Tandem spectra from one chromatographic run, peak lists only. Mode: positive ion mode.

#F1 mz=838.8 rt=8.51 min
79.1 [132]
119.2 [155]
159.0 [452]
173.1 [153]
176.4 [127]
203.1 [155]
227.0 [999]
228.0 [121]
294.9 [179]
298.9 [112]
301.2 [204]
362.9 [311]
363.9 [153]
430.9 [130]
434.9 [121]
501.4 [112]
545.7 [115]
549.8 [144]

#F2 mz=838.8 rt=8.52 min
53.2 [70]
54.1 [56]
54.6 [64]
124.0 [55]
135.0 [58]
156.6 [75]
159.0 [423]
161.0 [62]
168.3 [54]
226.8 [71]
227.0 [999]
294.9 [125]
302.2 [55]
362.9 [275]
363.9 [112]
372.3 [55]
430.9 [117]
779.6 [57]

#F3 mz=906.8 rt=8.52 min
86.0 [281]
95.1 [166]
97.5 [180]
159.0 [379]
190.6 [206]
226.9 [999]
230.9 [150]
243.2 [160]
259.1 [147]
294.9 [170]
362.9 [356]
429.0 [147]
430.9 [336]
491.4 [170]
588.8 [147]
606.8 [150]
629.4 [157]
642.1 [229]

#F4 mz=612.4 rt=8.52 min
94.0 [245]
135.0 [280]
139.1 [245]
150.0 [308]
159.0 [268]
276.9 [303]
301.2 [303]
355.1 [417]
384.8 [263]
405.0 [245]
412.2 [263]
419.9 [291]
464.0 [280]
501.4 [274]
577.4 [280]
609.3 [274]
609.4 [274]
612.4 [999]

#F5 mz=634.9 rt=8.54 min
52.3 [100]
52.8 [94]
74.1 [92]
91.0 [90]
159.0 [999]
161.0 [98]
178.9 [86]
226.9 [847]
228.1 [90]
279.1 [90]
301.2 [86]
487.4 [94]
497.3 [90]
545.3 [86]
599.9 [103]
616.9 [111]
617.2 [140]
620.9 [125]

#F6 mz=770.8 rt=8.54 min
53.7 [103]
131.6 [122]
159.0 [414]
194.9 [124]
227.0 [999]
228.0 [115]
291.2 [110]
294.9 [110]
294.9 [146]
329.2 [110]
339.9 [106]
347.2 [110]
362.9 [160]
430.9 [137]
448.3 [106]
503.9 [119]
505.0 [106]
770.6 [144]

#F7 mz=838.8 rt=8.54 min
47.3 [82]
147.7 [91]
159.0 [235]
227.0 [999]
229.0 [79]
294.9 [145]
301.2 [91]
345.2 [89]
362.9 [311]
430.9 [135]
494.8 [87]
495.4 [81]
499.0 [84]
592.9 [77]
697.7 [87]
782.7 [86]
835.7 [79]
837.2 [79]

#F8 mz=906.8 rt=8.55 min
56.2 [145]
74.9 [131]
92.1 [156]
114.2 [142]
154.1 [167]
159.0 [323]
161.0 [139]
226.9 [999]
228.0 [131]
294.9 [220]
298.9 [161]
362.9 [429]
364.9 [131]
430.9 [259]
451.8 [170]
489.3 [147]
556.8 [150]
787.5 [156]

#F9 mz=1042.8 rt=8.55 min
46.1 [163]
66.2 [140]
137.1 [143]
142.9 [163]
159.0 [146]
227.0 [999]
228.9 [199]
294.9 [208]
347.1 [140]
362.9 [238]
430.9 [628]
488.3 [231]
498.9 [160]
568.1 [156]
704.6 [143]
727.8 [153]
826.8 [140]
843.6 [146]

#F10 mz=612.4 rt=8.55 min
135.0 [646]
148.1 [287]
159.0 [313]
165.1 [294]
175.1 [385]
188.4 [287]
201.0 [366]
221.1 [346]
227.0 [300]
263.1 [313]
271.0 [287]
283.0 [287]
325.1 [327]
516.8 [320]
534.3 [392]
538.5 [300]
569.5 [287]
612.4 [999]

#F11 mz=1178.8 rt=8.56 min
107.7 [253]
153.8 [234]
159.0 [375]
227.0 [789]
231.4 [331]
253.7 [219]
276.7 [224]
293.2 [219]
294.9 [283]
362.9 [448]
382.8 [249]
430.9 [999]
437.2 [219]
498.1 [278]
702.8 [297]
856.8 [268]
996.6 [224]
1163.7 [253]

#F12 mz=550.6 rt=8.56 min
101.2 [496]
130.2 [435]
183.1 [305]
184.9 [366]
251.1 [313]
258.1 [297]
261.3 [305]
296.3 [602]
299.3 [290]
348.3 [320]
400.8 [297]
461.3 [313]
508.3 [297]
529.4 [404]
548.4 [328]
549.0 [397]
550.6 [999]
550.7 [374]

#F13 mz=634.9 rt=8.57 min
60.9 [163]
123.5 [159]
145.6 [155]
159.0 [807]
162.4 [285]
176.1 [188]
195.4 [216]
227.0 [999]
227.9 [188]
228.9 [188]
230.9 [232]
235.1 [159]
283.3 [253]
382.9 [216]
387.4 [167]
411.1 [163]
531.1 [155]
561.3 [167]

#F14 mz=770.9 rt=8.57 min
47.0 [152]
74.5 [125]
91.0 [194]
140.9 [120]
148.1 [110]
159.0 [545]
222.9 [123]
227.0 [999]
252.1 [118]
298.9 [110]
362.9 [172]
410.7 [128]
430.9 [115]
430.9 [201]
473.4 [125]
751.5 [137]
767.7 [113]
768.7 [128]

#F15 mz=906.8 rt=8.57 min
159.0 [148]
213.5 [75]
225.2 [73]
226.9 [999]
228.0 [137]
228.0 [83]
270.9 [78]
362.9 [274]
387.2 [78]
430.9 [341]
445.4 [69]
498.9 [114]
542.9 [70]
634.9 [103]
740.3 [87]
752.4 [72]
754.6 [78]
770.9 [69]

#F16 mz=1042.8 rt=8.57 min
160.0 [184]
226.2 [219]
226.6 [180]
226.9 [999]
283.0 [184]
294.9 [282]
353.1 [184]
362.9 [772]
430.9 [584]
437.2 [215]
497.3 [176]
498.9 [443]
499.9 [219]
533.5 [204]
544.8 [219]
687.5 [223]
706.8 [196]
723.4 [200]

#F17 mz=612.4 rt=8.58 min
64.7 [379]
99.5 [410]
101.3 [341]
135.0 [348]
156.9 [348]
202.1 [341]
230.9 [403]
271.0 [441]
287.0 [348]
298.9 [379]
318.5 [403]
363.1 [379]
441.4 [503]
561.9 [503]
576.4 [403]
609.3 [550]
610.1 [395]
612.4 [999]

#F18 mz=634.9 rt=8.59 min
69.7 [117]
85.6 [136]
91.0 [109]
97.1 [140]
156.2 [94]
159.0 [534]
191.0 [109]
220.2 [92]
227.0 [999]
228.0 [161]
261.5 [126]
301.2 [107]
303.2 [115]
365.2 [126]
390.9 [92]
454.8 [111]
465.2 [130]
634.6 [92]

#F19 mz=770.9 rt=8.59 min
48.2 [58]
48.4 [55]
79.9 [61]
101.7 [71]
108.1 [58]
143.5 [55]
159.0 [246]
226.9 [999]
246.6 [82]
265.1 [75]
294.9 [62]
308.1 [58]
362.9 [137]
363.9 [72]
430.9 [86]
487.5 [85]
699.6 [62]
703.5 [81]

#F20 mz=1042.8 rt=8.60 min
110.1 [145]
168.6 [139]
227.0 [999]
228.0 [165]
362.9 [272]
379.2 [133]
381.2 [145]
430.9 [535]
431.9 [148]
468.2 [154]
498.9 [228]
543.1 [130]
566.9 [198]
654.8 [130]
686.4 [136]
799.7 [151]
811.9 [133]
832.5 [133]

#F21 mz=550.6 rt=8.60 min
122.1 [417]
127.0 [339]
226.9 [348]
234.1 [400]
262.9 [356]
271.2 [339]
277.9 [365]
284.9 [313]
293.3 [487]
296.3 [365]
298.4 [573]
347.1 [443]
401.0 [504]
471.3 [408]
504.4 [426]
540.6 [339]
548.3 [348]
550.6 [999]

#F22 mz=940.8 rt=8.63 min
55.4 [330]
67.4 [323]
123.9 [346]
191.6 [369]
227.0 [692]
283.2 [323]
313.3 [430]
332.2 [361]
352.8 [346]
362.9 [999]
453.3 [384]
527.4 [400]
552.8 [384]
587.5 [353]
605.3 [346]
660.5 [330]
873.6 [407]
903.7 [384]

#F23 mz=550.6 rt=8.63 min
108.0 [204]
119.9 [252]
123.1 [204]
179.1 [279]
203.1 [199]
223.1 [156]
298.3 [285]
318.2 [193]
332.2 [166]
362.9 [193]
387.3 [188]
490.3 [236]
490.4 [193]
501.5 [172]
529.4 [247]
530.4 [199]
530.8 [247]
550.6 [999]

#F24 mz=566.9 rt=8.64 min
45.1 [128]
59.1 [120]
107.9 [142]
108.0 [123]
135.1 [139]
159.0 [999]
159.0 [136]
160.0 [131]
162.9 [126]
227.0 [540]
303.2 [117]
336.2 [136]
376.3 [117]
407.2 [142]
511.3 [128]
515.6 [123]
563.9 [136]
565.3 [172]

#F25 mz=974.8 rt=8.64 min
159.0 [272]
175.0 [153]
188.0 [163]
203.9 [150]
227.0 [999]
228.0 [285]
362.9 [460]
363.9 [141]
366.9 [144]
378.8 [141]
386.9 [141]
397.3 [135]
430.9 [373]
431.0 [166]
465.2 [141]
570.8 [157]
691.3 [138]
715.0 [144]

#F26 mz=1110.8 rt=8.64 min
82.4 [341]
123.0 [232]
159.0 [426]
221.8 [246]
227.0 [999]
231.0 [218]
303.4 [218]
362.9 [644]
430.9 [606]
447.4 [246]
498.9 [388]
566.9 [374]
566.9 [251]
580.1 [218]
635.4 [279]
670.2 [241]
702.9 [374]
906.7 [251]

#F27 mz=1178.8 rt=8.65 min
159.0 [533]
172.7 [171]
198.4 [160]
227.0 [999]
294.9 [247]
306.8 [171]
329.3 [167]
332.9 [171]
362.9 [498]
364.0 [188]
397.2 [205]
430.9 [296]
485.0 [160]
495.1 [164]
498.9 [348]
634.9 [185]
688.3 [188]
959.7 [178]

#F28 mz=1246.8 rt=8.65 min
141.3 [196]
157.0 [183]
159.0 [200]
227.0 [999]
236.1 [166]
242.9 [166]
297.0 [183]
362.9 [450]
363.0 [179]
420.9 [183]
430.9 [337]
566.9 [445]
653.5 [204]
701.1 [175]
821.3 [208]
886.7 [171]
897.8 [196]
978.6 [187]

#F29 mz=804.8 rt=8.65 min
87.2 [539]
119.1 [809]
159.0 [999]
226.9 [689]
228.0 [480]
280.1 [490]
372.3 [589]
483.3 [579]
485.3 [470]
493.6 [480]
552.4 [519]
573.8 [500]
739.5 [480]
780.6 [539]
785.2 [519]
801.6 [490]
804.6 [519]
804.9 [470]

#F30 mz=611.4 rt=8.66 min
135.0 [604]
135.1 [500]
179.1 [767]
184.9 [511]
201.0 [999]
227.0 [534]
235.1 [534]
251.1 [523]
271.0 [616]
310.9 [604]
381.0 [523]
384.8 [511]
424.2 [569]
436.4 [569]
609.3 [767]
609.4 [511]
611.4 [639]
611.5 [697]

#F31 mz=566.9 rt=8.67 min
49.4 [111]
79.4 [122]
91.0 [195]
112.8 [91]
115.9 [89]
134.0 [85]
135.0 [128]
144.9 [81]
159.0 [776]
162.9 [105]
177.1 [83]
226.9 [91]
226.9 [999]
228.0 [168]
229.0 [122]
309.2 [83]
449.3 [83]
542.7 [113]

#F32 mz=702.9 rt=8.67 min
90.2 [86]
103.0 [90]
159.0 [628]
160.0 [104]
202.4 [95]
227.0 [999]
228.0 [97]
241.5 [115]
362.9 [160]
387.9 [86]
473.4 [86]
514.4 [90]
591.4 [113]
667.0 [90]
679.8 [86]
683.4 [88]
699.5 [90]
702.8 [97]

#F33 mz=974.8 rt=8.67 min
65.8 [139]
90.9 [129]
91.0 [141]
162.9 [115]
165.0 [103]
222.1 [122]
227.0 [999]
228.0 [211]
294.9 [172]
362.9 [280]
363.9 [122]
385.2 [120]
430.9 [589]
435.9 [110]
498.9 [156]
760.6 [108]
774.8 [105]
975.2 [110]

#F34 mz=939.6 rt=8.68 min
133.0 [51]
159.0 [146]
219.2 [116]
227.0 [165]
242.9 [53]
264.5 [50]
323.2 [53]
329.2 [52]
362.9 [62]
542.3 [50]
661.4 [100]
662.4 [70]
662.4 [70]
703.5 [51]
925.3 [58]
937.9 [52]
939.6 [999]
939.7 [70]

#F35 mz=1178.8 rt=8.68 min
91.0 [111]
164.2 [104]
198.1 [113]
227.0 [999]
227.0 [109]
263.1 [113]
294.9 [126]
295.0 [104]
308.4 [104]
362.9 [284]
420.9 [131]
430.9 [153]
431.6 [121]
566.9 [123]
567.9 [121]
634.8 [158]
1003.8 [126]
1069.4 [118]

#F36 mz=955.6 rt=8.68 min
159.0 [209]
177.0 [188]
183.1 [183]
227.0 [624]
265.1 [218]
273.1 [253]
414.4 [240]
438.2 [183]
457.9 [201]
507.2 [192]
603.8 [275]
613.8 [227]
631.2 [227]
730.9 [209]
798.8 [214]
953.7 [236]
955.6 [999]
955.7 [231]

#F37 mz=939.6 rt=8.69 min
159.0 [41]
163.1 [29]
205.1 [29]
219.2 [86]
220.2 [28]
227.0 [155]
255.0 [28]
277.1 [41]
368.9 [32]
631.4 [35]
639.4 [50]
661.4 [54]
662.4 [48]
686.8 [32]
822.9 [28]
846.6 [29]
939.6 [999]
939.8 [63]

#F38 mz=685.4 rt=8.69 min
109.6 [134]
116.1 [131]
159.0 [265]
220.9 [124]
227.0 [253]
274.1 [115]
334.9 [115]
343.1 [106]
465.2 [104]
491.4 [110]
492.8 [104]
493.9 [104]
587.5 [120]
638.8 [104]
670.8 [129]
685.4 [999]
685.6 [193]
685.7 [110]

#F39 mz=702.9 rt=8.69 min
46.5 [103]
91.0 [145]
94.1 [105]
106.4 [90]
121.1 [81]
121.2 [90]
159.0 [673]
227.0 [999]
228.0 [95]
228.9 [82]
287.1 [110]
325.2 [81]
362.9 [112]
431.4 [88]
571.5 [93]
659.3 [99]
699.5 [103]
702.7 [86]

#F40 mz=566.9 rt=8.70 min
52.6 [144]
58.2 [166]
68.5 [157]
76.3 [163]
91.0 [141]
148.9 [144]
152.8 [166]
159.0 [999]
159.0 [144]
227.0 [579]
259.1 [128]
263.1 [144]
274.2 [163]
276.2 [135]
334.9 [138]
533.4 [138]
534.3 [138]
541.1 [132]

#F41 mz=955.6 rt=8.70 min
76.4 [124]
159.0 [400]
227.0 [324]
271.0 [122]
279.9 [192]
291.2 [175]
298.9 [127]
311.2 [124]
349.1 [140]
439.2 [130]
512.4 [124]
567.4 [132]
684.8 [124]
918.1 [132]
943.4 [130]
953.6 [159]
955.6 [999]
955.8 [143]

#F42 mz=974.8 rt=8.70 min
49.2 [122]
54.2 [122]
135.0 [137]
153.7 [147]
218.9 [145]
224.7 [167]
227.0 [999]
228.0 [117]
294.9 [164]
362.9 [446]
430.9 [321]
431.9 [130]
456.8 [150]
498.9 [291]
499.3 [127]
566.9 [122]
589.5 [122]
681.7 [120]

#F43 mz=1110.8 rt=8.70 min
134.0 [192]
159.0 [209]
200.9 [233]
227.0 [999]
227.0 [258]
295.9 [188]
319.4 [184]
362.9 [422]
430.9 [626]
498.9 [221]
567.9 [213]
600.8 [254]
611.6 [184]
712.8 [246]
760.8 [197]
799.3 [201]
932.6 [229]
949.7 [188]

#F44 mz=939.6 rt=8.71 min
159.0 [73]
184.9 [30]
203.1 [39]
219.2 [94]
227.0 [70]
247.2 [30]
271.0 [29]
301.2 [64]
362.9 [63]
420.9 [32]
421.3 [30]
618.3 [32]
631.4 [43]
632.4 [34]
640.4 [39]
661.4 [92]
939.6 [999]
940.0 [31]

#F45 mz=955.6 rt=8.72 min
124.0 [126]
133.1 [139]
218.9 [121]
226.9 [155]
278.1 [124]
295.1 [124]
298.9 [184]
325.1 [113]
434.9 [145]
436.9 [134]
811.7 [166]
853.7 [118]
938.6 [116]
938.6 [116]
952.5 [118]
953.8 [121]
955.6 [999]
955.7 [137]

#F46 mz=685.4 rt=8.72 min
52.5 [197]
91.0 [163]
115.1 [171]
133.0 [160]
179.1 [171]
226.7 [167]
231.9 [193]
248.1 [178]
347.8 [182]
360.0 [175]
384.4 [171]
403.2 [163]
424.8 [182]
488.8 [186]
588.8 [238]
619.5 [167]
685.4 [999]
685.5 [338]

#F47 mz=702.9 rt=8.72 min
64.1 [148]
135.0 [140]
152.6 [135]
159.0 [475]
160.0 [170]
173.9 [135]
184.9 [178]
227.0 [999]
252.9 [126]
305.2 [140]
371.2 [148]
399.2 [123]
601.0 [140]
659.1 [143]
672.4 [135]
682.5 [151]
683.1 [165]
700.5 [140]

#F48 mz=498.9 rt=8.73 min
77.0 [230]
91.0 [219]
105.3 [208]
111.5 [262]
159.0 [999]
160.0 [369]
161.0 [219]
161.0 [315]
162.9 [299]
227.0 [465]
337.2 [208]
401.9 [208]
446.9 [240]
479.2 [235]
484.4 [320]
495.2 [219]
496.3 [256]
497.3 [289]

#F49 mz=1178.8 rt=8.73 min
152.0 [206]
159.0 [525]
227.0 [999]
242.9 [211]
243.9 [211]
354.9 [202]
362.9 [577]
430.9 [385]
498.9 [389]
499.9 [206]
515.5 [202]
566.9 [300]
571.0 [244]
729.8 [249]
798.3 [225]
819.6 [220]
830.7 [244]
848.9 [202]

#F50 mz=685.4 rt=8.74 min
129.1 [100]
159.0 [127]
207.1 [102]
216.9 [98]
225.0 [108]
227.0 [114]
230.9 [110]
259.4 [106]
334.9 [98]
342.2 [98]
354.9 [96]
370.9 [108]
434.8 [98]
465.2 [93]
613.4 [108]
682.5 [96]
682.8 [183]
685.4 [999]

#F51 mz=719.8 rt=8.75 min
130.0 [394]
135.0 [221]
151.1 [265]
159.0 [999]
204.1 [297]
227.0 [642]
227.9 [221]
239.1 [319]
284.2 [221]
312.9 [227]
334.9 [227]
422.3 [286]
468.4 [243]
469.4 [248]
505.3 [232]
604.7 [243]
612.9 [270]
687.4 [259]

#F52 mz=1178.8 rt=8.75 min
159.0 [615]
226.9 [642]
242.9 [291]
294.9 [291]
363.0 [304]
430.9 [999]
431.9 [377]
437.2 [331]
441.3 [331]
450.7 [337]
498.9 [390]
566.9 [708]
614.4 [417]
642.8 [318]
715.8 [390]
742.9 [291]
771.6 [437]
909.5 [291]

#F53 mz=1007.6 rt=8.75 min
137.1 [187]
159.0 [310]
159.0 [203]
223.1 [207]
227.0 [999]
329.2 [279]
343.2 [199]
362.9 [295]
399.2 [203]
400.2 [211]
420.8 [251]
470.8 [187]
574.9 [207]
827.7 [187]
841.9 [215]
939.6 [275]
939.7 [203]
940.6 [275]

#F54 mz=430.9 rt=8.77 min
62.6 [234]
91.0 [193]
94.6 [333]
157.0 [234]
159.0 [999]
159.1 [234]
160.0 [368]
160.1 [275]
184.9 [216]
217.0 [286]
311.3 [205]
312.3 [240]
371.3 [152]
396.2 [210]
428.3 [228]
429.3 [222]
431.2 [181]
431.3 [175]

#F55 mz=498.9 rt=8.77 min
82.5 [217]
96.4 [152]
107.0 [201]
109.2 [205]
159.0 [999]
162.9 [185]
184.9 [180]
189.0 [152]
221.1 [169]
227.0 [754]
244.9 [160]
251.1 [193]
301.2 [173]
386.2 [156]
391.3 [173]
415.3 [173]
461.4 [156]
462.3 [160]

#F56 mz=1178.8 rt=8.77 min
200.2 [219]
227.0 [999]
228.0 [270]
299.0 [214]
362.9 [600]
382.1 [210]
430.9 [416]
435.0 [206]
475.4 [240]
498.9 [313]
543.4 [201]
634.9 [244]
746.3 [244]
798.3 [236]
819.3 [214]
878.6 [214]
968.0 [219]
1044.7 [201]

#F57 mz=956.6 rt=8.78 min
56.2 [297]
159.0 [440]
180.1 [268]
227.0 [999]
271.0 [228]
293.1 [245]
294.9 [228]
297.1 [240]
356.1 [251]
362.9 [228]
428.4 [228]
434.9 [285]
585.3 [263]
811.7 [234]
892.7 [240]
953.9 [234]
956.6 [554]
956.8 [234]

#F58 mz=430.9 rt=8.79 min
91.0 [473]
91.3 [124]
157.8 [128]
159.0 [999]
160.0 [186]
184.9 [190]
197.9 [128]
198.1 [186]
204.1 [164]
226.9 [141]
312.3 [159]
332.6 [155]
347.2 [199]
373.3 [331]
384.4 [181]
429.3 [150]
431.2 [199]
431.3 [248]

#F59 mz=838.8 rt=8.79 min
49.4 [117]
53.1 [85]
72.4 [78]
97.5 [80]
159.0 [300]
160.0 [86]
223.8 [92]
227.0 [999]
228.0 [114]
266.3 [83]
294.9 [180]
305.1 [80]
362.9 [188]
363.0 [80]
430.9 [103]
498.9 [89]
622.3 [89]
812.5 [105]

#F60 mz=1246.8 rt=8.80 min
139.3 [162]
159.0 [213]
227.0 [999]
229.0 [188]
294.9 [166]
295.0 [177]
362.9 [238]
430.9 [227]
443.2 [162]
502.8 [184]
568.9 [173]
632.6 [180]
703.4 [173]
755.5 [162]
770.9 [184]
919.6 [202]
970.2 [206]
1048.7 [170]

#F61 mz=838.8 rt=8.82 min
59.7 [79]
72.5 [93]
86.3 [83]
91.0 [137]
95.7 [98]
159.0 [167]
161.0 [83]
227.0 [999]
294.9 [127]
362.9 [130]
363.9 [93]
389.3 [79]
430.9 [174]
431.0 [132]
452.8 [83]
498.9 [103]
542.9 [86]
838.8 [110]

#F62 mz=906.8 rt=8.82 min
52.2 [88]
107.9 [84]
113.2 [113]
132.8 [88]
136.3 [109]
159.0 [310]
227.0 [999]
228.0 [95]
294.9 [86]
362.9 [303]
400.2 [97]
430.9 [165]
446.8 [84]
451.8 [81]
499.3 [86]
521.3 [88]
778.9 [138]
888.7 [179]

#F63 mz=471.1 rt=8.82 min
91.0 [323]
116.1 [450]
128.1 [441]
172.1 [578]
173.1 [500]
173.1 [431]
213.9 [343]
222.9 [421]
232.2 [313]
248.9 [441]
262.9 [372]
268.0 [450]
270.0 [431]
301.2 [450]
451.2 [450]
468.8 [578]
469.4 [999]
471.4 [460]

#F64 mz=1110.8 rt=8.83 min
91.0 [183]
159.0 [313]
216.9 [168]
227.0 [999]
227.9 [183]
244.0 [257]
282.0 [179]
362.9 [525]
381.3 [179]
430.9 [786]
507.2 [179]
566.9 [194]
570.8 [198]
578.5 [201]
611.9 [201]
702.9 [194]
796.9 [205]
1086.0 [190]

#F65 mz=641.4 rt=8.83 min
63.9 [221]
162.9 [208]
175.1 [203]
194.7 [199]
255.2 [217]
283.4 [221]
284.3 [190]
297.3 [199]
305.2 [190]
311.3 [203]
362.4 [208]
371.2 [303]
379.4 [212]
401.3 [199]
466.9 [276]
541.8 [240]
641.4 [999]
641.6 [289]

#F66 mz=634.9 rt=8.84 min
69.4 [136]
96.7 [126]
118.9 [163]
135.6 [163]
139.4 [136]
158.5 [166]
159.0 [506]
226.9 [999]
228.0 [259]
264.1 [142]
277.1 [126]
339.0 [126]
365.9 [130]
377.2 [154]
433.3 [136]
531.4 [157]
578.6 [157]
632.5 [188]

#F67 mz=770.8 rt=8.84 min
107.9 [134]
159.0 [337]
227.0 [999]
228.0 [171]
231.0 [129]
299.2 [132]
362.9 [332]
364.9 [203]
385.2 [148]
418.2 [134]
430.9 [298]
638.8 [161]
683.6 [142]
746.5 [190]
766.9 [142]
767.8 [142]
770.7 [140]
770.7 [134]

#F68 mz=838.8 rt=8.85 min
48.6 [76]
67.8 [73]
83.7 [73]
91.0 [88]
146.9 [76]
159.0 [511]
227.0 [999]
251.1 [86]
294.9 [113]
356.9 [80]
362.9 [218]
420.9 [80]
430.9 [129]
431.0 [74]
638.8 [71]
650.6 [73]
741.7 [85]
804.5 [71]

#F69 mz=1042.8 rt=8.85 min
70.0 [146]
100.9 [161]
159.0 [356]
163.0 [158]
163.2 [132]
227.0 [999]
362.9 [247]
366.9 [155]
407.0 [138]
430.9 [514]
432.9 [141]
543.5 [138]
553.4 [132]
671.6 [135]
685.4 [181]
685.4 [264]
702.8 [166]
885.7 [138]

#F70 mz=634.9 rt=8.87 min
78.0 [109]
111.1 [97]
134.0 [118]
159.0 [631]
160.5 [102]
181.1 [116]
227.0 [999]
227.9 [120]
294.1 [102]
372.3 [111]
503.3 [99]
571.0 [116]
598.4 [102]
599.4 [118]
609.4 [104]
609.8 [104]
633.3 [123]
634.9 [141]

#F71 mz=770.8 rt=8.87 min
56.4 [98]
68.0 [82]
115.3 [86]
123.0 [101]
151.0 [83]
159.0 [171]
227.0 [999]
229.0 [88]
231.1 [82]
235.1 [146]
290.1 [83]
294.9 [123]
362.9 [110]
576.8 [98]
690.5 [86]
738.7 [88]
746.2 [88]
754.2 [90]

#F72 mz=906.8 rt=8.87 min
130.0 [124]
135.6 [107]
140.5 [103]
159.0 [91]
207.6 [103]
216.9 [83]
227.0 [999]
229.0 [83]
295.0 [172]
362.9 [385]
366.9 [93]
373.2 [95]
383.4 [87]
430.9 [235]
458.9 [87]
539.3 [85]
681.6 [85]
876.1 [99]

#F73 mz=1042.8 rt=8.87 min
74.2 [145]
159.0 [309]
190.8 [123]
227.0 [999]
227.9 [120]
229.0 [142]
295.9 [164]
362.9 [323]
363.9 [131]
366.9 [123]
385.2 [137]
401.3 [120]
409.2 [120]
430.9 [331]
566.9 [164]
644.1 [156]
726.8 [123]
988.3 [142]

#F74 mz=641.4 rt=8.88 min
152.7 [246]
159.0 [241]
180.5 [261]
283.3 [222]
283.3 [222]
301.2 [217]
311.3 [251]
366.9 [357]
371.2 [999]
390.2 [232]
427.2 [251]
590.4 [270]
617.4 [270]
638.7 [222]
639.4 [241]
641.4 [902]
641.6 [391]
641.8 [270]

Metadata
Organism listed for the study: Actinomyces
Instrument: maXis
Study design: Fractions of extracts from 39 marine-derived actinomycete bacterial strains were analysed by LC-MS for natural product discovery. Solvent blanks are interspersed between samples. No experimental comparison is designed.
Data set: ICBG Stuffs Upload
Keywords: proteomics
MassIVE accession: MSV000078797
